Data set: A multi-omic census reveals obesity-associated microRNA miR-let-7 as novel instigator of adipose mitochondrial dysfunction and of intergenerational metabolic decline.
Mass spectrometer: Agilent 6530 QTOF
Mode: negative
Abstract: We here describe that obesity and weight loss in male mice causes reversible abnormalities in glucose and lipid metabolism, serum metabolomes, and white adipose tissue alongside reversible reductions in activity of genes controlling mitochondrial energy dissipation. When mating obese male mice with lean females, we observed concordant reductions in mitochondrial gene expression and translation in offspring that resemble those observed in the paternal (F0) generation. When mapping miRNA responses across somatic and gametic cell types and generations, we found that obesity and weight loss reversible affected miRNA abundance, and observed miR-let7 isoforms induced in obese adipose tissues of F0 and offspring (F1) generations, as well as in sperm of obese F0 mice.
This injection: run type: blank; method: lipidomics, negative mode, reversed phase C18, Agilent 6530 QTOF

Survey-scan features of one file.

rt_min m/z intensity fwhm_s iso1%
6.60 301.010 9.3e2 16 -
6.61 171.101 1.4e3 17 -
6.61 611.312 1.0e3 36 -
6.61 341.111 1.8e3 3 -
6.62 531.445 1.2e3 5 -
6.62 219.008 1.2e3 14 -
6.62 159.113 1.0e3 11 -
6.62 531.004 9.9e2 23 -
6.63 159.081 1.6e3 4 -
6.63 337.233 1.3e3 10 -
6.63 409.311 1.0e3 22 -
6.65 269.249 1.2e3 9 -
6.65 430.159 1.2e3 73 -
6.65 464.017 1.2e3 11 -
6.66 179.062 1.1e3 6 -
6.66 483.137 9.8e2 11 -
6.66 223.183 9.7e2 6 -
6.66 202.031 9.2e2 3 -
6.67 284.272 1.2e3 14 -
6.67 375.181 1.1e3 9 -
6.68 321.009 1.2e3 14 -
6.68 181.075 1.1e3 8 -
6.69 465.309 1.6e3 133 -
6.70 285.185 1.6e3 30 -
6.70 403.123 1.3e3 14 -
6.70 455.108 1.2e3 7 -
6.70 180.976 1.1e3 16 -
6.70 474.408 1.1e3 4 -
6.70 297.085 9.2e2 22 -
6.71 221.001 1.4e3 26 -
6.71 403.007 1.1e3 7 -
6.71 958.965 1.0e3 12 -
6.71 375.183 9.8e2 4 -
6.72 283.036 1.5e3 24 -
6.72 280.982 1.2e3 33 -
6.72 423.139 1.2e3 6 -
6.72 352.216 1.0e3 31 -
6.72 216.938 1.0e3 7 -
6.73 401.138 1.1e3 15 -
6.75 441.002 1.5e3 34 -
6.75 146.971 1.4e3 33 -
6.75 226.982 1.3e3 21 -
6.75 269.245 1.2e3 9 -
6.75 269.094 1.1e3 3 -
6.75 282.257 1.5e3 4 -
6.75 806.993 1.0e3 60 -
6.75 384.940 9.5e2 10 -
6.76 155.029 9.3e2 6 -
6.77 288.013 1.0e3 5 -
6.79 118.973 9.5e2 33 -
6.80 666.604 1.5e3 9 67
6.80 195.084 1.3e3 6 -
6.80 128.037 9.2e2 5 -
6.80 297.087 9.4e2 6 -
6.80 477.394 9.3e2 10 -
6.80 474.408 9.3e2 3 -
6.81 403.013 1.0e3 7 -
6.81 159.113 9.6e2 9 -
6.82 202.033 1.2e3 4 -
6.82 171.100 1.2e3 4 -
6.83 417.038 1.2e3 43 -
6.84 155.006 1.7e3 6 -
6.84 297.245 1.1e3 18 -
6.84 695.547 9.9e2 15 -
6.84 301.007 9.2e2 9 -
6.85 464.018 1.3e3 9 -
6.85 181.075 1.3e3 7 -
6.85 523.003 1.1e3 13 -
6.85 255.016 1.3e3 15 -
6.85 365.034 1.2e3 11 -
6.86 397.229 1.2e3 44 -
6.87 269.244 1.3e3 17 -
6.87 253.033 1.2e3 11 -
6.87 958.972 9.8e2 8 -
6.88 203.026 9.8e2 5 -
6.89 269.249 1.5e3 10 -
6.89 677.549 1.2e3 8 -
6.89 159.109 1.0e3 3 -
6.90 234.979 1.4e3 31 -
6.90 305.160 1.2e3 14 -
6.90 202.037 1.1e3 3 -
6.90 216.941 9.4e2 4 -
6.90 441.253 9.5e2 9 -
6.91 662.990 9.8e2 5 -
6.91 375.178 9.6e2 8 -
6.91 169.063 9.3e2 5 -
6.92 227.203 1.5e3 39 -
6.92 155.031 1.4e3 6 -
6.92 337.234 1.4e3 22 -
6.93 284.269 1.6e3 13 -
6.93 171.136 9.8e2 4 -
6.94 474.405 1.3e3 16 -
6.94 291.201 1.6e3 34 -
6.94 362.984 1.5e3 24 -
6.94 277.187 1.5e3 18 -
6.94 523.008 1.1e3 5 -
6.94 485.009 1.0e3 7 -
6.94 157.086 1.0e3 10 -
6.94 223.184 1.0e3 15 -
6.94 325.188 9.9e2 25 -
